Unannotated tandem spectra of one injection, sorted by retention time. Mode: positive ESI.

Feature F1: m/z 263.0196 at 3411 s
strong (>30%): 144.9940 161.0170 161.8670 163.0121 219.1800
medium (5-30%): 56.9820 69.0431 81.0110 95.0630 105.1430 107.1071 108.9920 111.0790 119.1140 120.9550 123.1420 132.8920 137.0460 151.1970 159.9480 165.0641 171.8750 173.9301 175.0051 178.9640 207.1530 214.9440 216.8490 217.1690 217.9750 218.7520 220.8550 221.2031 235.9931 244.9670 245.9500

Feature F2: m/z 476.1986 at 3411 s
strong (>30%): 148.9980 223.0850 227.0880 239.0901 240.0400 241.0070 296.9590 298.0520 300.1021 300.9820 302.0200 372.1140
medium (5-30%): 73.0440 150.0430 151.0481 152.1941 166.9350 169.0470 221.1911 222.0960 224.1320 224.7921 225.1020 226.1240 227.9571 230.0821 241.9970 284.1481 295.0821 296.1430 298.9300 316.0350 370.1330 371.0810 406.2310 462.3111

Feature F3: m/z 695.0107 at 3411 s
strong (>30%): 552.9770
medium (5-30%): 86.0900 229.1390 289.0580 357.9481 378.0340 384.9680 398.9170 400.7641 401.4460 413.9380 426.8230 430.1131 440.5240 455.8100 468.8940 483.0150 483.7901 502.3290 510.8280 511.3241 515.6920 519.0760 524.8050 525.7610 526.2590 554.1790 556.4980 557.6480 575.8030 585.0250 634.6381 634.9980 659.2070 662.5730 677.1830

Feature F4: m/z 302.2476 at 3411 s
strong (>30%): 99.0281
medium (5-30%): 54.8980 102.0710 109.0670 141.0480 163.0290 213.0791

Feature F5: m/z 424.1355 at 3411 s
strong (>30%): 99.0520
medium (5-30%): 120.9340 353.9771 370.7711 395.7710
weak (<5%): 250.1521 299.8960 300.8030 317.2780 378.0041

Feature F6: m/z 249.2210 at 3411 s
strong (>30%): 56.9400 58.9920 118.0890 161.1020 193.0860
medium (5-30%): 68.9740 80.9331 86.0831 95.0641 97.0781 103.0541 105.0451 107.1360 111.0831 115.1000 118.8530 121.1020 123.0141 133.1470 136.9331 147.0691 148.9361 159.8430 160.1580 163.0551 165.0251 171.1341 175.1611 203.0891 206.9391 221.1910 231.0461
weak (<5%): 85.0070 98.9691 134.9221 195.0310

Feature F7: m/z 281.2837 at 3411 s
strong (>30%): 56.9720 72.9660 91.0870 151.1611 264.9300 266.9290
medium (5-30%): 58.9500 66.9421 68.9881 71.0591 81.0010 84.9870 93.0360 94.9611 97.0940 106.9601 109.0920 110.9720 113.0831 148.9991 149.9961 154.9120 159.1240 163.0620 165.0720 176.9200 182.9140 211.0380 220.9870 228.8861 239.0290 245.0351 253.2540 265.3220
weak (<5%): 192.9000 209.0850

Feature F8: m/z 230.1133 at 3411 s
strong (>30%): 54.9210 56.9510 68.9830 70.0380 82.9921 89.0011 95.9890 100.0300 101.0360 112.8950 114.0241 115.0661 116.0050 135.0341 148.0640 154.0301 155.9710 176.9631 184.0670 202.0691
medium (5-30%): 43.9921 55.8990 70.9310 87.9901 95.0320 107.0350 109.0880 118.1600 141.0930 147.0891 152.8640 156.8310 193.8730 194.2160 212.0560 213.1940

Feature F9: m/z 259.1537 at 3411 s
strong (>30%): 54.9610 56.9770 68.9710 83.1170 95.0210 97.0810 99.0371 100.9790 110.9770 116.9320 121.1491 129.0020 145.1200 146.9801 148.8130 156.9160 161.1320 164.9701 174.9020 185.0930 201.1030 215.0300 217.0700 241.0740
medium (5-30%): 66.9791 107.0751 122.8300 141.9840 143.0680 162.9720 188.9140 196.9350 203.2051 213.1541 215.7701 231.0320

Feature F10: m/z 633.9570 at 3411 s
strong (>30%): 235.2881 322.2371 331.0650 355.7371 384.6880 398.6670 425.9761 453.7031 457.0090 468.4490 484.0380 498.8110 503.3800 509.7200 510.0681 510.7860 515.2430 549.1700 551.8450 552.1730 598.6960 616.0121 624.2600
medium (5-30%): 136.0280 187.0700 336.6821 365.0311 384.2531 399.8780 404.0470 436.2060 467.6610 467.9640 525.4341 542.8160 568.3490

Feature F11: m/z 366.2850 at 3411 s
strong (>30%): 56.9961 101.0560 366.2831
medium (5-30%): 58.9230 74.0560 83.0800 86.0411 87.9710 99.1361 114.8461 129.0230 139.0271 144.1531 156.9670 173.0791 175.0810 186.1620 187.7740 189.0070 207.0100 210.1400 216.2221 217.8360 225.0680 241.8390 243.2751 263.0020 276.8981 282.1030 284.9680 291.8690 299.2350 320.9221 348.1470 349.2950 351.1360

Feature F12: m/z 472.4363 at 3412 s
strong (>30%): 231.1991 401.1380
medium (5-30%): 73.9360 80.9530 91.1210 101.9100 120.1170 136.9270 149.0100 155.1601 156.0140 167.1750 172.0780 175.1430 183.8750 189.1761 197.0970 217.0620 227.2630 274.9100 276.9270 296.1551 326.4050 360.9260 377.2510 379.8260 382.2620 396.9720 399.9720 400.4261 411.9820 427.9140 428.4460 437.0840 451.3661 455.3380

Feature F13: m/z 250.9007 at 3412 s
strong (>30%): 59.0051 98.9250 148.9810
medium (5-30%): 56.9991 95.0680 120.0171 153.0211 174.9811 191.1290 196.9051 232.9570
weak (<5%): 117.0260 120.9650 205.0370

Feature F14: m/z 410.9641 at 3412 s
strong (>30%): 244.1281 270.7961 327.2150 354.6560 369.0500
medium (5-30%): 106.0650 121.0500 128.1031 156.0000 203.0311 211.9370 215.1450 216.1081 218.8931 224.9001 230.8171 236.2030 237.0560 243.0881 245.1040 263.1490 265.1500 272.0690 272.7470 274.1470 291.2170 316.9050 326.8080 351.1520 355.1910 356.3860 357.0551 362.6930 366.1010 369.4401 393.0380

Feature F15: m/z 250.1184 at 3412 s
strong (>30%): 57.0280 79.1100 81.0500 99.0560 101.0051 160.9981 162.1031 194.1111 221.9821 232.1800 233.1431
medium (5-30%): 58.9680 59.9020 64.9830 69.0410 70.9411 81.8951 84.0070 93.0760 95.8930 102.0750 104.9471 106.1310 114.9170 123.1030 140.0131 149.0240 164.0871 165.8690 177.0510 180.1561 183.9151 196.0620 204.1110 205.8500 239.8341

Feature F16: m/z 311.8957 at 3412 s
strong (>30%): 221.0840 222.0650 226.0000 240.0670
medium (5-30%): 56.9670 73.0501 91.0500 91.9701 189.1250 208.8430 224.9060 226.8960 227.9860 238.8280 239.2500 241.8430 245.0281 249.1070 270.8280 271.7760 288.8400
weak (<5%): 73.9691 103.0670 165.1691 174.9100 198.9190 210.1371 230.0961

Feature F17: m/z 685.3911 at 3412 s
strong (>30%): 72.9601 239.0501 284.1820 286.0291 355.0280 356.0530 358.9440 360.0660 429.1090 430.0780 485.3641 570.5961
medium (5-30%): 86.0780 90.9400 149.0400 149.8200 166.9640 200.1231 202.0731 221.1050 225.0340 240.1091 243.8911 284.9231 299.0040 341.0970 356.3570 359.3690 402.0160 448.0120 465.1200 475.9250 487.9671 507.0710 519.4670 581.6360

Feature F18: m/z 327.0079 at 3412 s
strong (>30%): 221.0370 239.0891
medium (5-30%): 73.0651 90.9881 98.9640 224.9890 226.9770
weak (<5%): 233.8491 238.1800

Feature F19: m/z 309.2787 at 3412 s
strong (>30%): 58.9911
medium (5-30%): 56.9620 117.1020 123.0960
weak (<5%): 109.0681

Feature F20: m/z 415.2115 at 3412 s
strong (>30%): 70.9680 91.0551 119.1141 120.1010 129.1050 344.9330 346.0630
medium (5-30%): 56.9140 72.9620 74.0760 86.0750 100.9600 111.0310 112.0971 122.9670 159.1280 183.0861 190.1490 201.9930 214.2380 216.1780 218.0401 218.8020 243.8841 255.1091 265.3190 327.6701 340.2630 340.7910 345.3940 345.7520 348.0191 356.1880 381.1120 388.3170 399.3130

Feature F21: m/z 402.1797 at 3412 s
strong (>30%): 99.0421 221.0831 222.0640 225.0361 226.0120 239.2500 240.1180 296.0760 300.0780 314.0941
medium (5-30%): 73.1080 91.0680 100.0280 129.0610 149.0380 149.9190 167.0300 168.0310 171.0260 185.0531 223.9831 227.0070 228.0430 281.8590 282.2020 295.0910 298.9750
weak (<5%): 138.9941 157.0330 313.1241

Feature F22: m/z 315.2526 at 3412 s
strong (>30%): 56.9410 81.0120 91.0611 121.0810 139.0531 149.0490 203.1660 226.1190
medium (5-30%): 55.9600 68.9811 82.0230 82.9861 86.0470 91.9660 93.0510 97.0810 98.9951 105.0270 111.0340 123.1281 147.0161 150.0420 150.9180 159.0890 173.0411 185.0990 224.9410 226.9450 297.1530
weak (<5%): 109.1190 117.0330 129.0710 191.0301 213.1311 223.2190 254.1421

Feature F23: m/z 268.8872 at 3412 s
strong (>30%): 54.9330 99.1141

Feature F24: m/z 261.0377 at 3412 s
strong (>30%): 145.0210 161.0030 161.9470 162.9581 217.0560 217.9021 218.9671 245.1420
medium (5-30%): 56.9250 57.9300 80.9990 91.1051 94.9570 99.9740 107.0940 113.0750 114.0091 133.0500 135.0951 149.0150 151.1291 160.0381 164.0841 164.9720 170.9470 171.9300 173.9581 175.0011 178.9991 188.9301 189.8970 205.1010 214.8900 234.7971 235.9731 246.1151

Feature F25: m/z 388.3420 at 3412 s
strong (>30%): 111.0370 129.0740 147.0401
medium (5-30%): 57.0190 71.0510 72.9840 91.0480 101.0230 169.1530 223.0581 224.9460 227.0040 227.9971 241.0710 247.0110 297.9471 355.0050
weak (<5%): 85.9710 150.0180 225.8380 241.8961 284.9380 299.1640

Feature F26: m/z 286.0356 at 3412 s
strong (>30%): 69.0380 99.0240 111.1280 161.9390 217.9860
medium (5-30%): 54.9270 63.0490 64.9460 72.9680 81.0061 83.0270 92.9570 109.1351 113.9531 121.1281 124.8670 133.9130 135.0890 143.9591 162.8960 172.0780 172.9500 174.9340 177.2081 190.0000 198.9340 216.0461 220.1280 225.0961 227.2021 229.0510 232.8220 235.8040 245.9630 264.0551 268.9930

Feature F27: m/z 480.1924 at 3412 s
strong (>30%): 73.0300 167.0141 220.9740 222.8070 223.1730 225.0340 227.0341 228.9880 239.2300 239.9241 240.9410 241.2580 242.1111 286.9731 297.1110 298.9471 300.9221 331.9301 356.8350 372.1360 372.9840
medium (5-30%): 90.9711 96.8961 224.0360 240.2850 257.0640 274.0341 284.9430 299.9631 300.2640 315.1590 317.2471 355.0750 407.2680 418.1381 429.2331

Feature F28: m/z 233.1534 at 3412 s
strong (>30%): 56.9710 58.9460 69.0461 84.9620 94.9770 121.0070 130.9881 144.9440 160.8380 162.8021 163.1381 173.0221 176.8620 187.1721 191.0060 194.9020 215.1000 219.0160
medium (5-30%): 81.0560 82.8761 86.9681 93.0980 99.1110 102.9290 105.0971 109.0710 115.0101 117.1580 118.9380 132.8661 149.0460 158.9010 171.1190 177.8590 205.0400 217.0090

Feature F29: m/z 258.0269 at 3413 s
strong (>30%): 56.8970 58.0040 122.9810 181.0400 196.9060 217.0440 230.2731 240.0020
medium (5-30%): 69.0440 70.9900 80.9780 84.0820 84.9660 87.0220 95.0070 104.8991 107.1421 108.0040 109.8891 118.1160 119.1611 142.0931 149.0220 155.9871 158.9590 159.8521 161.0510 168.9180 175.9880 184.0061 201.8151 212.0890 213.0870 216.0290 224.8140 240.9961

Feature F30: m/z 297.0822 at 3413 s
strong (>30%): 72.9470 73.9610 226.1861 227.0381 227.9671 284.0570
medium (5-30%): 56.9540 69.1031 75.0121 81.0410 83.0750 87.1220 90.9540 92.1151 95.0101 96.8850 99.0300 111.1421 120.9661 150.1671 181.9890 187.8520 189.0340 189.8790 198.0640 213.8520 225.0270 228.8340 230.0460 232.0090 238.0731 238.9450 256.0751 269.8970 280.2070 281.9970

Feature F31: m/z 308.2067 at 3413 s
strong (>30%): 101.1360
medium (5-30%): 56.9940 58.9091 69.0860 73.0250 83.0020 97.1280 109.0810 114.9331 115.9580 120.9690 123.1131 125.0171 136.0100 145.0991 149.1050 156.8820 158.9340 163.9420 166.9660 171.0161 178.9421 180.8630 188.8740 197.9710 218.9170 233.8891 234.9410 243.8320 247.1700 248.2220 262.1800 266.1581 280.0070 285.0891 290.2660

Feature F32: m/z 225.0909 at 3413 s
strong (>30%): 54.9701 83.0360
medium (5-30%): 56.9701 72.9280 95.0420 209.0360
weak (<5%): 84.9481 107.0770 121.0851

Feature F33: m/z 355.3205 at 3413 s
strong (>30%): 73.0370 91.0390 284.9821
medium (5-30%): 56.9441 268.9550

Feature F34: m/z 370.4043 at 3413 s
strong (>30%): 148.9171 166.9730 167.9621 299.9720
medium (5-30%): 91.1010 149.9581 282.1140 299.0550 328.1200 356.7990
weak (<5%): 56.9561 71.0541 225.9570

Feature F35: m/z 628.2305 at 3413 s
strong (>30%): 221.1170 223.0211 225.1000 227.0420 239.8660 241.1010 297.0800 299.0641 301.1520 371.0930
medium (5-30%): 73.0310 86.0731 90.9211 148.9070 167.0751 168.9681 185.1470 222.0850 225.7400 226.1310 229.2230 239.0080 240.1750 243.1800 252.2530 295.0350 315.1060 316.2470 331.1160 347.8511 354.7860 355.2610 372.0640 486.7710 566.2670 582.0230

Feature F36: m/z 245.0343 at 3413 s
strong (>30%): 144.9810 160.9491 163.0080 216.9570
medium (5-30%): 54.9501 83.1171 84.0701 85.9760 99.0870 114.1090 133.1320 159.0240 159.9470 161.9930 170.8730 178.9290 180.9730 214.9640 219.0070 222.0020 235.0300
weak (<5%): 121.0331 140.0711

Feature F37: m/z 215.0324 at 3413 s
strong (>30%): 120.9990 180.0470
medium (5-30%): 54.9420 56.9480 66.9780 68.9850 71.0541 83.0241 84.9521 93.0890 95.0890 97.0211 99.0170 99.9700 101.0350 109.1180 111.1300 122.9911 127.1260 127.9530 129.0480 131.0860 133.0980 140.9601 145.1481 155.0191 158.8240 159.1551 167.9110 169.0400 173.0030 182.0980 186.9841 197.0530
weak (<5%): 81.0750 105.0451

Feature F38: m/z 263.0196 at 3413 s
strong (>30%): 161.9631 217.9201 222.1181
medium (5-30%): 44.9910 85.9630 95.0770 101.0720 109.1191 111.1121 112.0040 115.0590 119.1601 133.9630 134.9800 137.9940 140.0580 145.9510 149.1260 160.9400 163.1250 163.8821 165.1340 171.1551 174.0440 177.8440 189.9541 197.0290 199.8581 200.2160 204.1020 219.1271 220.0020 228.9980 235.8290 237.0991 247.1270

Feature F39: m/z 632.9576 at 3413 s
strong (>30%): 273.3350 305.2710 355.7520 367.0311 375.4241 382.6851 397.3540 424.7601 445.5210 466.7521 470.1420 477.0050 482.2371 482.9471 489.2590 509.0721 550.9230 561.2850 584.9940
medium (5-30%): 99.0630 221.0760 230.0770 392.4361 398.4600 399.8550 412.8871 427.0210 439.8890 444.1160 501.0710 508.2760 512.7420 518.9830 523.8130 555.5121 630.9700

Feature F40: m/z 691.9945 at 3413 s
strong (>30%): 469.0840 509.7531 524.7740 551.8630 633.9920
medium (5-30%): 120.1341 311.9430 327.0871 354.0951 365.1950 383.7930 384.4321 423.7760 425.2000 425.7320 426.9170 436.7010 440.7720 441.8650 450.2030 467.9950 468.3480 484.0041 507.9451 510.3300 510.8681 516.0000 534.1330 543.0961 543.4250 548.3880 556.9270 564.2430 593.7490 630.1470 633.5510

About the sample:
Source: Homo sapiens
MS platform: Orbitrap Eclipse
Material: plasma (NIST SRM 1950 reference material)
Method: MS/MS in quadrupole linear ion trap
Study: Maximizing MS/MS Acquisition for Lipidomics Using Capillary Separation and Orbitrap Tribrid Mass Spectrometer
